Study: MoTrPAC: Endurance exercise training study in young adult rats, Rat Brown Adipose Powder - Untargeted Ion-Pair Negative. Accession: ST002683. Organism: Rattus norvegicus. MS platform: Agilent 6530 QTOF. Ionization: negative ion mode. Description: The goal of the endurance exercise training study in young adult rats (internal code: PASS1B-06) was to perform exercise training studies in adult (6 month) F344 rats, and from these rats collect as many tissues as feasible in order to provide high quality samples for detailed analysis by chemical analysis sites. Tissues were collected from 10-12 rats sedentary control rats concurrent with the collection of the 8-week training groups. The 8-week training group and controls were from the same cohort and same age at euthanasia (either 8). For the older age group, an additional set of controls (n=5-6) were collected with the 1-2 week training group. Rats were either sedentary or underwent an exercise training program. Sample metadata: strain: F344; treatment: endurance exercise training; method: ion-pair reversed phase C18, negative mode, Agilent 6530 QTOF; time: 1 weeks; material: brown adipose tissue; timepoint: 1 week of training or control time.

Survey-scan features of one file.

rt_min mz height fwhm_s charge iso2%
3.66 117.929 4.0e3 10 - -
3.66 385.009 2.6e3 11 - -
3.68 436.108 4.2e3 5 - -
3.71 414.127 5.9e3 11 - -
3.71 353.028 5.6e3 10 - -
3.71 371.001 4.4e3 9 - -
3.71 337.063 4.4e3 9 1 -
3.71 168.028 3.2e3 11 - -
3.73 215.961 5.8e3 6 - -
3.73 102.056 3.5e3 10 - -
3.73 320.099 2.8e3 7 - -
3.73 100.934 2.1e3 8 - -
3.73 350.021 2.0e3 6 - -
3.74 515.046 5.2e3 8 - -
3.74 132.923 5.1e3 6 - -
3.74 516.048 3.3e3 9 - -
3.74 201.981 3.0e3 7 - -
3.74 227.961 2.3e3 6 - -
3.76 346.011 6.7e3 8 1 -
3.76 700.047 2.7e3 7 1 -
3.78 349.019 8.7e3 7 - -
3.78 115.921 3.5e3 7 - -
3.78 500.082 3.0e3 9 - -
3.78 359.045 2.2e3 10 - -
3.79 522.062 3.1e3 9 1 -
3.79 540.036 3.0e3 9 - -
3.79 537.029 2.6e3 9 - -
3.79 261.987 2.6e3 13 - -
3.79 722.028 2.0e3 6 - -
3.79 372.996 2.0e3 8 - -
3.81 467.038 2.4e3 6 - -
3.83 326.018 2.4e3 7 - -
3.83 368.000 2.1e3 14 - -
3.84 366.999 4.0e3 17 - -
3.84 134.895 2.8e3 9 - -
3.84 385.009 2.4e3 8 - -
3.84 114.935 2.3e3 7 - -
3.86 349.077 4.8e3 8 - -
3.86 443.036 4.5e3 8 1 41
3.88 535.154 4.4e3 6 1 -
3.88 425.063 3.7e3 7 - -
3.88 440.028 2.7e3 8 - -
3.88 482.981 2.7e3 27 - -
3.89 117.929 3.6e3 10 - -
3.89 518.954 2.6e3 24 - -
3.89 507.065 2.6e3 8 - -
3.89 383.014 2.5e3 8 - -
3.91 216.854 4.6e3 38 - -
3.91 434.951 3.3e3 27 - -
3.91 494.937 2.5e3 24 - -
3.93 476.968 2.5e3 9 - -
3.93 367.917 2.3e3 11 - -
3.96 340.994 3.2e3 26 - -
3.96 505.000 2.6e3 23 - -
3.96 534.923 2.4e3 28 - -
3.96 390.860 2.2e3 23 - -
3.98 456.996 3.5e3 25 - -
3.98 334.977 2.7e3 13 - -
3.98 159.940 2.5e3 29 - -
3.99 656.946 2.4e3 15 1 -
4.01 299.006 8.5e3 27 - -
4.01 381.009 5.9e3 26 - -
4.01 392.965 5.3e3 28 - -
4.01 556.970 4.6e3 26 1 -
4.01 580.986 2.6e3 22 - -
4.01 616.929 2.1e3 19 - -
4.03 498.982 4.1e3 26 - -
4.03 435.965 3.6e3 24 - -
4.03 574.948 3.1e3 26 - -
4.03 605.911 2.4e3 26 - -
4.03 390.964 2.4e3 25 - -
4.03 536.921 2.2e3 20 - -
4.03 532.926 2.1e3 17 - -
4.03 592.938 2.1e3 19 - -
4.04 480.985 4.3e3 26 - -
4.04 422.997 4.3e3 25 - -
4.04 592.941 2.3e3 12 - -
4.06 130.945 4.9e3 28 - -
4.06 232.870 3.8e3 24 - -
4.06 476.963 3.3e3 24 - -
4.09 658.940 2.1e3 25 - -
4.11 374.992 5.2e3 27 - -
4.11 318.976 2.7e3 27 - -
4.11 251.975 2.6e3 25 - -
4.11 400.980 2.6e3 26 - -
4.11 450.923 2.2e3 20 - -
4.13 516.955 4.2e3 27 - -
4.13 412.934 2.5e3 29 - -
4.13 638.972 2.3e3 24 - -
4.14 455.994 2.8e3 20 - -
4.14 558.966 2.6e3 23 - -
4.14 394.961 2.5e3 28 - -
4.14 538.998 2.4e3 25 - -
4.14 687.910 2.0e3 16 - -
4.16 429.949 4.3e3 26 - -
4.16 531.919 2.4e3 24 - -
4.18 141.017 7.8e3 27 - -
4.18 529.924 4.4e3 26 - -
4.18 511.952 4.0e3 26 - -
4.18 416.979 3.4e3 25 - -
4.18 368.923 2.7e3 27 - -
4.18 576.941 2.6e3 26 - -
4.18 611.923 2.4e3 25 - -
4.18 367.913 2.4e3 17 - -
4.18 510.934 2.1e3 26 - -
4.19 474.968 6.0e3 26 - -
4.19 398.982 5.5e3 27 - -
4.19 347.947 4.7e3 27 - -
4.19 449.914 2.4e3 26 - -
4.19 593.953 2.1e3 22 - -
4.21 349.940 2.1e3 22 - -
4.23 316.979 4.8e3 28 - -
4.23 447.921 4.1e3 27 - -
4.23 463.012 3.2e3 27 - -
4.23 598.958 2.7e3 25 - -
4.23 431.943 2.4e3 25 - -
4.23 353.963 2.1e3 26 - -
4.24 413.983 2.0e3 22 - -
4.26 124.008 3.4e3 14 - -
4.28 282.084 3.2e3 5 - -
4.31 287.050 8.4e3 5 - -
4.31 231.956 5.4e3 5 - -
4.31 229.999 3.8e3 10 - -
4.31 436.053 3.2e3 4 - -
4.31 324.999 3.0e3 5 - -
4.33 132.030 8.2e3 6 - -
4.33 303.015 3.7e3 6 - -
4.33 317.980 3.3e3 6 - -
4.33 386.987 2.5e3 9 - -
4.33 320.988 2.3e3 6 - -
4.36 200.974 2.1e3 7 - -
4.38 266.947 7.1e3 7 - -
4.39 335.050 4.5e3 6 - -
4.41 197.032 7.9e3 9 - -
4.41 282.942 2.5e3 7 - -
4.41 341.000 2.1e3 4 - -
4.44 165.006 8.8e3 9 - -
4.44 370.920 2.1e3 22 - -
4.49 530.919 2.1e3 8 - -
4.51 365.135 3.4e3 11 - -
4.51 463.012 2.7e3 31 - -
4.53 340.996 2.7e3 12 - -
4.53 605.912 2.6e3 20 - -
4.53 492.949 2.6e3 14 - -
4.54 381.009 5.1e3 29 - -
4.54 474.968 4.3e3 64 - -
4.54 480.984 4.2e3 18 - -
4.54 516.955 3.4e3 13 - -
4.54 574.946 3.3e3 13 - -
4.54 314.872 2.1e3 19 - -
4.56 429.950 5.0e3 18 1 -
4.56 556.969 3.8e3 17 - -
4.56 511.952 3.7e3 18 - -
4.56 410.939 3.2e3 17 - -
4.56 592.940 2.4e3 17 - -
4.56 687.911 2.2e3 15 - -
4.58 299.006 6.4e3 71 - -
4.58 398.982 5.1e3 69 - -
4.58 392.965 5.1e3 21 1 -
4.58 435.965 3.3e3 71 - -
4.58 423.000 3.2e3 19 - -
4.58 498.984 3.1e3 16 - -
4.59 374.992 5.8e3 15 - -
4.59 456.995 3.6e3 41 - -
4.59 476.963 2.7e3 16 - -
4.59 538.997 2.2e3 34 - -
4.59 598.957 2.1e3 61 - -
4.61 611.924 2.8e3 19 - -
4.61 607.899 2.0e3 14 - -
4.63 394.962 2.1e3 12 - -
4.66 199.851 2.4e3 39 - -
4.68 124.008 3.5e3 10 - -
4.68 552.976 2.9e3 8 - -
4.69 246.075 8.7e3 7 - -
4.69 340.034 6.4e3 9 1 39
4.69 442.083 5.6e3 5 1 -
4.69 422.037 4.4e3 9 1 51
4.69 173.962 4.2e3 6 - -
4.69 173.102 3.6e3 6 - -
4.69 445.092 3.2e3 6 - -
4.69 337.928 3.0e3 7 - -
4.69 454.122 3.0e3 5 - -
4.69 486.067 3.0e3 8 - -
4.69 527.095 2.8e3 6 - -
4.69 360.163 2.8e3 7 - -
4.69 436.149 2.7e3 5 - -
4.69 394.947 2.7e3 6 - -
4.69 331.090 2.4e3 9 - -
4.69 586.041 2.2e3 7 - -
4.69 509.032 2.1e3 5 - -
4.69 609.097 2.1e3 6 - -
4.69 346.056 2.1e3 10 - -
4.69 485.032 2.1e3 5 - -
4.69 103.921 2.0e3 14 - -
4.71 322.061 1.0e4 9 1 -
4.71 337.026 7.3e3 9 - -
4.71 404.064 6.7e3 11 1 -
4.71 351.133 6.5e3 6 - -
4.71 427.119 4.5e3 6 - -
4.71 338.032 3.5e3 8 - -
4.71 372.993 3.5e3 7 - -
4.71 419.029 3.4e3 8 - -
4.71 451.114 3.3e3 4 - -
4.71 501.028 2.9e3 9 1 -
4.71 470.976 2.7e3 13 - -
4.71 303.988 2.6e3 7 - -
4.71 582.020 2.6e3 7 - -
4.71 454.997 2.3e3 10 - -
4.71 524.087 2.2e3 4 - -
4.71 255.105 2.1e3 6 - -
4.71 328.078 2.1e3 9 - -
4.72 504.040 3.7e3 10 - -
4.72 509.121 3.6e3 6 - -
4.72 455.995 2.9e3 74 - -
4.72 498.021 2.8e3 9 - -
4.72 580.025 2.5e3 9 - -
4.72 379.976 2.5e3 11 - -
4.72 334.920 2.1e3 7 - -
4.72 480.050 2.0e3 11 - -
4.72 280.013 2.0e3 12 - -
4.74 353.963 2.4e3 70 - -
4.74 577.018 2.3e3 11 - -
4.74 634.976 2.0e3 14 - -
4.81 576.939 2.4e3 71 - -
4.82 289.883 3.7e3 16 - -
4.84 529.925 4.6e3 49 - -
4.87 316.979 4.4e3 49 - -
4.87 476.964 2.5e3 27 - -
4.87 431.941 2.0e3 69 - -
4.91 523.908 2.4e3 71 - -
4.92 623.883 2.2e3 24 - -
4.92 658.945 2.0e3 35 - -
4.94 447.922 5.3e3 55 - -
4.94 383.114 3.7e3 9 - -
4.94 412.936 2.4e3 16 - -
4.96 645.089 3.6e3 11 1 -
4.96 603.042 3.1e3 14 1 -
4.96 997.189 2.8e3 8 - -
4.96 627.018 2.5e3 13 - -
4.96 394.961 2.3e3 34 - -
4.97 975.208 4.6e3 9 1 -
4.97 660.054 2.8e3 9 1 -
4.97 450.923 2.0e3 50 - -
4.99 569.103 9.2e3 11 1 -
4.99 410.939 3.6e3 40 - -
4.99 286.061 2.2e3 8 - -
5.01 449.917 2.7e3 53 - -
5.01 368.923 2.6e3 39 - -
5.01 492.942 2.3e3 24 - -
5.01 318.976 2.2e3 42 - -
5.01 429.028 2.1e3 9 - -
5.04 443.894 2.1e3 32 - -
5.04 510.934 2.0e3 43 - -
5.07 498.983 2.9e3 49 - -
5.09 982.998 7.6e3 3 - -
5.09 1062.017 6.4e3 3 - -
5.09 1122.959 6.0e3 4 - -
5.09 236.972 5.4e3 69 - -
5.09 1155.978 4.9e3 3 - -
5.09 534.925 2.2e3 50 - -
5.11 531.920 3.1e3 69 - -
5.11 340.995 2.9e3 34 - -
5.12 422.998 2.7e3 48 - -
5.14 525.005 2.7e3 9 - -
5.14 497.982 2.0e3 40 - -
5.16 347.946 4.7e3 79 - -
5.16 526.008 2.0e3 8 - -
5.16 134.895 2.0e3 36 - -
5.17 573.968 2.2e3 20 - -
5.19 447.062 4.0e3 14 1 -
5.19 463.022 3.3e3 8 1 -
5.26 704.910 2.1e3 27 - -
5.29 434.951 3.2e3 42 - -
5.29 560.991 2.5e3 8 - -
5.29 334.977 2.2e3 49 - -
5.29 566.963 2.0e3 9 - -
5.31 467.035 7.3e3 9 - -
5.31 544.979 6.9e3 8 1 -
5.31 267.935 6.4e3 78 - -
5.31 891.113 4.3e3 6 - -
5.31 416.980 2.7e3 43 - -
5.31 549.038 2.1e3 7 - -
5.31 574.954 2.1e3 9 - -
5.32 543.020 5.5e3 7 - -
5.32 118.925 4.3e3 49 - -
5.32 367.916 3.8e3 55 - -
5.32 557.985 2.6e3 10 - -
5.32 579.970 2.4e3 7 - -
5.32 593.950 2.1e3 40 - -
5.32 625.023 2.1e3 8 - -
5.34 679.193 5.3e3 6 1 -
5.36 365.919 8.7e3 58 - -
5.36 413.984 2.5e3 38 - -
5.36 462.926 2.4e3 48 - -
5.36 484.905 2.2e3 70 - -
5.37 415.979 2.9e3 30 - -
5.37 491.965 2.7e3 45 - -
5.37 400.979 2.4e3 47 - -
5.37 463.014 2.0e3 10 - -
5.39 415.062 3.9e3 5 - -
5.39 432.983 3.7e3 4 - -
5.42 331.982 2.1e3 82 - -
5.44 250.975 3.2e3 8 - -
5.44 247.965 2.4e3 9 - -
5.44 414.979 2.0e3 7 - -
5.46 135.030 4.4e3 7 - -
5.46 293.020 3.0e3 8 - -
5.49 394.960 2.2e3 10 - -
5.52 249.978 7.5e3 95 - -
5.52 841.246 2.1e3 9 - -
5.56 843.111 7.8e3 4 - -
5.56 599.995 7.6e3 5 - -
5.56 445.991 7.2e3 6 - -
5.56 371.007 5.9e3 6 - -
5.56 385.972 4.0e3 5 - -
5.56 621.975 3.4e3 5 - -
5.56 412.955 3.3e3 7 - -
5.56 504.935 3.3e3 48 - -
5.56 865.093 3.2e3 4 - -
5.56 668.987 2.9e3 4 - -
5.56 603.003 2.9e3 4 - -
5.56 407.954 2.3e3 4 - -
5.56 481.957 2.2e3 5 - -
5.57 388.979 9.1e3 5 1 47
5.57 431.028 5.8e3 6 - -
5.57 453.009 4.5e3 6 - -
5.57 386.978 4.5e3 5 - -
5.57 403.981 4.4e3 5 - -
5.57 467.972 3.9e3 6 - -
5.57 437.044 3.7e3 6 - -
5.57 442.073 3.2e3 4 - -
5.57 561.931 2.9e3 7 - -
5.57 651.069 2.7e3 5 - -
5.57 543.959 2.4e3 6 - -
5.57 405.976 2.4e3 5 - -
5.57 421.943 2.0e3 6 - -
5.59 422.932 4.4e3 42 1 -
5.59 214.989 4.0e3 5 - -
5.59 263.994 3.5e3 33 - -
5.59 258.980 3.3e3 6 - -
5.59 560.178 3.1e3 6 - -
5.59 558.162 2.1e3 6 - -
5.61 189.957 4.7e3 95 - -
5.61 362.290 4.2e3 4 - -
5.61 586.935 2.4e3 26 - -
5.61 366.924 2.4e3 30 - -
5.61 211.959 2.1e3 35 - -
5.62 159.941 4.2e3 6 - -
5.62 433.178 3.1e3 5 - -
5.62 363.921 2.7e3 31 - -
5.62 146.046 2.2e3 10 - -
5.64 232.976 7.0e3 15 - -
5.64 485.033 3.4e3 5 - -
5.64 479.914 3.1e3 8 - -
5.64 288.950 2.8e3 12 - -
5.64 201.958 2.7e3 7 - -
5.64 561.922 2.5e3 4 - -
5.64 258.865 2.0e3 10 - -
5.66 303.952 6.7e3 10 - -
5.66 100.934 5.6e3 13 - -
5.66 202.929 2.7e3 12 - -
5.66 304.959 2.4e3 8 - -
5.67 363.973 8.3e3 8 - -
5.67 449.974 7.7e3 6 - -
5.67 342.924 4.9e3 5 - -
5.67 317.969 3.9e3 10 - -
5.67 384.974 3.8e3 7 - -
5.67 402.945 3.4e3 9 - -
5.67 385.955 2.3e3 9 - -
5.67 286.950 2.2e3 7 - -
5.67 598.949 2.2e3 12 - -
5.67 368.952 2.0e3 7 - -
5.67 517.963 2.0e3 16 - -
5.67 345.962 2.0e3 10 - -
5.67 545.937 2.0e3 9 - -
5.69 417.948 7.9e3 6 1 -
5.69 595.943 5.3e3 5 - -
5.69 481.950 5.1e3 12 - -
5.69 369.009 4.4e3 5 - -
5.69 399.941 4.2e3 8 - -
5.69 499.952 3.3e3 6 - -
5.69 175.025 3.3e3 7 - -
5.69 308.989 3.3e3 6 - -
5.69 181.012 3.1e3 11 - -
5.69 521.963 2.7e3 12 - -
5.69 413.001 2.7e3 10 - -
5.69 103.921 2.7e3 23 - -
5.69 466.977 2.5e3 7 - -
5.69 273.943 2.5e3 7 - -
5.69 352.981 2.5e3 12 - -
5.69 270.978 2.4e3 11 - -
5.69 578.028 2.3e3 6 - -
5.69 365.036 2.3e3 5 - -
5.69 597.940 2.3e3 6 - -
5.69 191.020 2.2e3 6 - -
5.69 575.939 2.2e3 11 - -
5.71 112.988 9.9e3 6 - -
5.71 380.030 9.5e3 6 - -
5.71 99.009 8.2e3 7 - -
5.71 435.998 5.7e3 5 - -
